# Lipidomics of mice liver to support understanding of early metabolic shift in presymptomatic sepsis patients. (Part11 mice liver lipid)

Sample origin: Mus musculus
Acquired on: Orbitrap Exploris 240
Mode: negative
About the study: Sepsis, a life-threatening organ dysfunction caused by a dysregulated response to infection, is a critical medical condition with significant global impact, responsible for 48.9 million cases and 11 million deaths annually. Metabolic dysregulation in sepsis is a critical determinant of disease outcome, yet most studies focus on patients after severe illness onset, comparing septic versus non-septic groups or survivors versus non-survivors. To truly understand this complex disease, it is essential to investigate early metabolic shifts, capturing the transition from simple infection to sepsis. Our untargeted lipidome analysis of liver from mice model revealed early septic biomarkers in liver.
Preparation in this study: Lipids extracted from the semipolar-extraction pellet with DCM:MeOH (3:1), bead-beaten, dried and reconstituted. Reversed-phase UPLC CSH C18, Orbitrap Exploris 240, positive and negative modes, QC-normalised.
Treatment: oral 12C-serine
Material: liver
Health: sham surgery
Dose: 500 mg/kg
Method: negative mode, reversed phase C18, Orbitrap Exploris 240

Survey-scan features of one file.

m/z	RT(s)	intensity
1007.537	457	2.3e5
492.362	457	1.5e5
758.190	457	1.4e5
876.574	457	1.4e5
836.545	457	1.3e5
956.490	457	7.3e4
886.522	458	4.3e5
916.539	458	3.9e5
607.328	458	2.7e5
593.122	458	2.3e5
505.051	458	1.8e5
952.491	458	1.3e5
759.190	458	1.3e5
937.543	458	1.2e5
641.107	458	1.2e5
535.288	458	8.0e4
985.530	458	7.1e4
465.247	458	1.3e5
795.533	459	2.6e5
1130.461	459	1.6e5
871.182	459	1.5e5
1017.492	459	1.1e5
829.193	459	8.9e4
873.156	460	1.8e5
938.474	460	1.3e5
608.330	460	1.3e5
904.113	460	9.9e4
860.519	460	3.6e5
207.976	460	3.1e5
922.497	460	2.4e5
1062.476	460	2.4e5
793.168	460	1.6e5
902.112	460	1.5e5
924.492	460	1.1e5
1006.460	460	9.7e4
947.495	460	8.7e4
347.020	460	7.8e4
417.207	460	7.3e4
874.160	461	2.2e5
990.480	461	1.6e5
888.531	461	1.4e5
928.506	461	1.2e5
565.281	461	1.1e5
1058.468	461	9.3e4
1136.482	461	8.4e4
954.511	462	1.8e5
1006.523	462	1.8e5
948.493	462	1.4e5
1084.469	462	1.4e5
1018.486	462	9.4e4
239.903	462	8.2e4
1068.493	462	2.8e5
1032.531	462	1.2e5
944.488	462	9.5e4
894.547	462	7.0e4
688.492	463	3.9e5
252.997	463	2.3e5
495.244	463	7.7e4
204.974	464	2.2e5
949.506	464	1.2e5
956.519	464	8.9e4
1095.512	464	8.8e4
222.985	464	8.5e4
313.054	464	7.4e4
257.956	464	7.2e4
271.921	464	6.9e4
1016.482	464	1.3e5
212.946	464	6.9e4
1026.520	465	4.3e5
208.977	465	1.3e5
310.931	465	7.6e4
1087.488	465	6.9e4
964.548	465	4.4e5
942.555	465	1.7e5
1094.507	465	1.5e5
1088.492	465	1.4e5
843.166	465	1.2e5
1033.547	465	1.1e5
1019.498	465	6.8e4
880.538	466	2.9e5
820.550	466	2.9e5
828.493	466	1.1e5
980.522	466	1.0e5
1010.544	466	8.1e4
318.023	466	7.5e4
982.532	466	7.3e4
912.537	467	1.6e5
948.508	467	1.3e5
239.949	467	1.9e5
786.529	467	1.6e5
225.897	467	1.4e5
943.558	467	1.4e5
1156.478	467	1.0e5
829.476	467	7.7e4
1028.527	468	8.4e4
974.506	468	7.7e4
833.188	469	2.9e5
1496.068	469	1.2e5
821.549	469	1.1e5
990.550	469	9.8e4
568.088	469	9.4e4
966.555	469	8.6e4
976.509	469	7.1e4
898.569	469	2.5e5
845.565	469	2.3e5
886.441	469	1.3e5
521.083	469	1.3e5
893.155	469	1.2e5
768.553	469	8.7e4
921.479	469	7.5e4
836.475	470	4.4e5
814.539	470	3.4e5
872.488	470	3.2e5
1027.524	470	2.2e5
894.156	470	1.4e5
739.424	470	1.3e5
884.439	470	1.3e5
892.431	470	8.3e4
774.537	470	7.3e4
852.492	471	2.7e5
823.482	471	2.5e5
998.424	471	2.3e5
567.088	471	2.1e5
858.451	471	1.8e5
797.469	471	1.7e5
879.194	471	1.7e5
883.434	471	1.3e5
801.504	471	1.2e5
962.552	471	9.6e4
925.440	471	9.2e4
863.163	471	7.2e4
1005.443	471	1.4e5
890.462	471	1.4e5
838.431	471	1.2e5
914.539	471	1.1e5
950.463	471	9.2e4
739.578	471	8.6e4
927.430	471	8.0e4
888.438	471	7.6e4
887.443	471	7.4e4
1034.555	471	7.1e4
946.576	471	6.7e4
901.485	472	2.2e5
231.932	472	1.9e5
873.492	472	1.7e5
943.477	472	1.0e5
870.471	473	2.2e5
1066.411	473	1.5e5
920.476	473	1.4e5
997.421	473	8.2e4
796.466	473	3.2e5
1004.439	473	3.0e5
798.464	473	1.2e5
926.428	473	1.1e5
864.454	473	1.0e5
942.409	473	8.3e4
1072.429	473	7.0e4
773.533	474	1.9e5
942.469	474	1.3e5
859.454	474	8.5e4
1134.397	474	7.6e4
920.426	474	7.3e4
512.166	475	1.3e5
885.450	475	1.0e5
860.439	475	7.2e4
229.920	475	7.9e4
492.109	475	7.0e4
502.137	476	1.0e5
261.892	476	8.5e4
217.866	476	7.3e4
205.840	477	1.2e5
274.960	477	8.0e4
508.876	477	7.7e4
313.054	477	7.7e4
440.888	478	1.7e5
372.901	478	1.4e5
1178.160	478	1.2e5
248.900	478	8.2e4
321.904	478	6.7e4
995.198	479	2.7e5
994.202	479	1.5e5
1063.228	479	1.4e5
310.931	479	1.1e5
1076.178	479	8.4e4
1039.208	479	7.0e4
1092.104	479	2.9e5
836.581	479	1.3e5
1055.096	479	1.1e5
1089.186	479	8.8e4
792.555	479	8.2e4
434.872	479	8.1e4
1036.088	480	2.3e5
1065.213	480	2.0e5
978.442	480	1.2e5
378.918	480	1.1e5
1180.161	480	8.7e4
1014.477	480	8.5e4
1039.130	480	8.3e4
997.125	480	8.2e4
1048.115	480	7.9e4
